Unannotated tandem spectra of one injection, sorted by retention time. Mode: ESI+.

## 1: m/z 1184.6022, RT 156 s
Mass,Relative intensity
119.086,0.02
397.201,0.05
411.180,0.03
531.273,1.00
548.300,0.16
637.304,0.05
1078.568,0.05
1184.600,0.49

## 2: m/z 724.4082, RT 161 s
Mass,Relative intensity
88.113,0.15
695.360,0.18
722.102,0.01
724.410,1.00

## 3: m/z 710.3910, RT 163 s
Mass,Relative intensity
74.098,0.04
311.294,0.83
347.308,0.02
364.343,0.03
400.376,1.00
710.391,0.30

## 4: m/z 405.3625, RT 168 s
Mass,Relative intensity
59.063,0.23
126.104,0.03
127.080,0.02
151.093,0.03
303.289,1.00
319.288,0.04
320.142,0.03
320.167,0.03
320.201,0.06
320.222,0.02
320.314,0.30
387.334,0.03
405.360,0.16

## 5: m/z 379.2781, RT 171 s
Mass,Relative intensity
212.237,0.02
232.078,0.03
250.088,0.05
298.275,0.14
341.094,0.04
358.296,1.00
358.367,0.14
379.283,0.81

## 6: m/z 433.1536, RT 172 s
Mass,Relative intensity
119.086,0.04
120.088,0.02
135.082,0.02
136.084,0.02
149.022,1.00
167.034,0.13
279.159,0.10
321.027,0.04
377.089,0.07
391.285,0.41
416.219,0.05
433.155,0.28

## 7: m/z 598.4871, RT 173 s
Mass,Relative intensity
59.063,0.18
133.086,0.04
177.111,0.03
239.152,0.02
294.316,0.27
312.325,0.12
371.228,0.02
377.094,0.02
391.288,0.03
392.290,0.02
433.156,0.05
448.316,0.12
449.386,0.04
466.329,1.00
466.408,0.07
539.254,0.05
581.463,0.12
598.490,0.58

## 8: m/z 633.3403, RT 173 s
Mass,Relative intensity
59.063,0.02
294.315,0.03
312.328,0.02
448.315,0.02
466.328,0.20
539.253,0.03
581.464,0.10
598.310,1.00
598.407,0.02
598.490,0.37

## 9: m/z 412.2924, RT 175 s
Mass,Relative intensity
59.060,0.10
87.043,0.10
149.023,1.00
150.025,0.31
150.042,0.07
151.031,0.46
207.094,0.11
279.096,0.14
317.120,0.40
317.181,0.11
320.301,0.18
337.143,0.11
337.185,0.10
337.209,0.15
337.226,0.09
337.245,0.15
337.261,0.09
395.271,0.11

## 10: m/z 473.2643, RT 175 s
Mass,Relative intensity
59.063,1.00
88.113,0.08
149.022,0.51
150.023,0.12
150.035,0.13
151.027,0.35
207.093,0.08
219.060,0.08
279.087,0.07
292.991,0.13
317.119,0.31
337.213,0.28
337.318,0.07
395.273,0.21
412.271,0.12
412.294,0.27
412.391,0.19
473.258,0.65

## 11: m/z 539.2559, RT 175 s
Mass,Relative intensity
131.048,0.06
131.086,0.16
149.022,0.04
159.080,0.76
175.014,0.14
231.083,0.09
253.118,0.06
317.107,0.04
337.289,0.05
412.283,0.07
412.346,0.04
473.264,0.29
473.329,0.04
473.358,0.05
478.378,0.04
478.401,0.09
483.181,0.08
539.253,1.00

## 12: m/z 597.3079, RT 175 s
Mass,Relative intensity
59.063,0.15
159.079,0.22
175.012,0.04
231.076,0.08
253.125,0.03
373.094,0.02
473.264,0.05
483.189,0.10
539.257,1.00
539.377,0.02
556.265,0.05
556.291,0.02
556.440,0.07
597.310,0.57

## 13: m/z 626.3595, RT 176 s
Mass,Relative intensity
88.113,0.20
159.079,0.08
175.018,0.03
231.077,0.03
355.071,0.02
455.141,0.05
473.270,0.05
483.194,0.11
539.252,1.00
556.278,0.07
556.383,0.02
556.439,0.06
597.304,0.78
626.362,0.49

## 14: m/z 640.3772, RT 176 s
Mass,Relative intensity
102.129,0.03
159.080,0.05
175.016,0.02
253.125,0.03
371.230,0.03
412.276,0.04
455.132,0.03
473.260,0.07
483.186,0.10
539.258,1.00
556.259,0.05
556.437,0.07
556.468,0.04
580.292,0.03
597.308,0.86
626.363,0.87
626.456,0.06
640.381,0.06

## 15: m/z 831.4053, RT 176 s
Mass,Relative intensity
301.141,0.08
483.185,0.02
483.209,0.02
539.256,0.34
553.255,1.00
556.275,0.04
556.450,0.03
597.309,0.35
626.364,0.32
640.373,0.07
831.408,0.13

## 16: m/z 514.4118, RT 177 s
Mass,Relative intensity
125.027,0.29
133.088,0.28
149.022,0.72
171.027,0.24
177.115,0.25
184.075,0.44
247.127,0.26
283.172,0.66
337.245,0.30
354.246,0.23
468.388,0.69
468.415,0.23
493.413,0.88
510.340,0.46
510.360,0.59
510.433,1.00
510.463,0.43
514.419,0.42

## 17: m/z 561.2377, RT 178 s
Mass,Relative intensity
355.071,0.03
371.104,0.04
419.182,0.04
420.187,0.02
553.258,1.00
554.259,0.77
554.471,0.12
561.236,0.04

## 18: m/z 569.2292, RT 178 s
Mass,Relative intensity
371.101,0.01
419.191,0.01
537.433,0.01
553.256,0.43
554.262,0.30
554.471,0.05
561.240,0.04
561.333,0.01
561.392,0.03
561.420,0.01
569.230,1.00

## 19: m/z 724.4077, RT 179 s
Mass,Relative intensity
88.112,0.03
553.260,0.21
554.259,0.17
561.233,0.02
569.231,1.00
569.403,0.08
724.413,0.15

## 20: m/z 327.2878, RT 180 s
Mass,Relative intensity
59.063,0.03
98.985,0.06
153.053,0.04
183.074,0.04
247.246,0.04
265.242,0.03
277.174,0.03
283.151,0.04
283.158,0.03
284.295,1.00
294.193,0.07
307.230,0.03
310.238,0.03
311.217,0.05
311.248,0.05
311.302,0.07
325.271,0.08
325.320,0.03

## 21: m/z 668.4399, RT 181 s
Mass,Relative intensity
59.063,0.07
263.129,0.06
309.278,0.21
397.199,0.08
411.174,0.05
413.262,0.05
531.273,1.00
547.418,0.05
564.451,0.12
595.258,0.02
601.318,0.02
601.476,0.04
608.388,0.02
608.454,0.22
668.441,0.25

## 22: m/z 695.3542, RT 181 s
Mass,Relative intensity
59.064,0.18
309.279,0.19
411.187,0.06
413.269,0.04
417.273,0.06
531.273,1.00
547.401,0.05
564.450,0.14
580.540,0.27
595.274,0.04
601.341,0.04
601.458,0.04
608.434,0.14
608.469,0.10
651.300,0.04
651.331,0.04
668.443,0.51
668.525,0.05

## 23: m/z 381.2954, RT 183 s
Mass,Relative intensity
59.063,0.05
102.127,0.23
103.131,0.08
149.024,0.05
195.118,0.07
251.056,0.12
279.095,0.09
283.259,0.05
301.145,1.00
311.298,0.44
313.152,0.05
341.095,0.22
363.319,0.08
366.259,0.34
366.319,0.04
370.295,0.16
370.368,0.51
381.296,0.95

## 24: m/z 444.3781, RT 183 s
Mass,Relative intensity
59.064,0.10
149.024,1.00
167.032,0.11
203.123,0.02
279.157,0.06
301.142,0.05
311.292,0.03
370.365,0.03
380.288,0.02
381.299,0.11
391.287,0.20
427.383,0.05
444.382,0.06

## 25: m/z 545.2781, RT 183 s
Mass,Relative intensity
149.023,1.00
167.034,0.16
183.043,0.10
203.128,0.13
229.000,0.11
279.159,0.17
301.142,0.20
311.288,0.07
328.224,0.11
381.294,0.35
391.286,0.51
391.338,0.09
427.380,0.17
435.171,0.34
444.265,0.18
444.368,0.12
444.395,0.16
545.282,0.37

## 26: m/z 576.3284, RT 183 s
Mass,Relative intensity
119.087,0.33
149.023,0.90
167.034,0.28
183.042,0.25
229.001,0.54
279.156,0.37
301.137,0.22
370.371,0.20
379.101,0.20
381.301,0.51
381.330,0.20
391.286,0.89
427.375,0.45
435.171,1.00
444.368,0.25
444.390,0.32
545.272,0.58
545.409,0.34

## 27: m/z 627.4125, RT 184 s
Mass,Relative intensity
59.063,0.11
149.020,0.12
219.175,1.00
229.007,0.13
279.161,0.16
381.301,0.20
391.286,0.18
427.380,0.10
435.170,0.43
444.372,0.11
531.276,0.13
545.279,0.17
545.457,0.10
576.336,0.15
618.364,0.23
618.393,0.13
618.434,0.13
627.404,0.27

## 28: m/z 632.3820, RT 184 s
Mass,Relative intensity
59.063,0.11
219.173,1.00
229.002,0.07
363.305,0.05
391.283,0.16
395.318,0.07
435.176,0.24
444.369,0.06
444.392,0.07
545.276,0.06
576.322,0.07
618.385,0.26
618.524,0.06
627.383,0.14
627.425,0.51
627.523,0.06
627.548,0.06
632.377,0.67

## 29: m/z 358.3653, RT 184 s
Mass,Relative intensity
119.085,0.02
165.160,0.03
235.240,0.03
253.251,0.41
271.268,0.12
285.162,0.03
292.983,0.04
309.281,0.07
327.288,1.00
328.080,0.02
340.363,0.02
341.086,0.08
341.100,0.05
341.296,0.06
345.169,0.07
345.183,0.04
345.299,0.29
358.368,0.63

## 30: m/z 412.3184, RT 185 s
Mass,Relative intensity
174.149,0.02
275.258,0.12
311.294,0.05
327.287,0.08
345.300,0.04
366.117,0.02
367.281,1.00
395.286,0.04
402.357,0.15
412.319,0.03

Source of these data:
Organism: Mus musculus
This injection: material: retinal tissue; genotype: wild type; time: 1 year old
Data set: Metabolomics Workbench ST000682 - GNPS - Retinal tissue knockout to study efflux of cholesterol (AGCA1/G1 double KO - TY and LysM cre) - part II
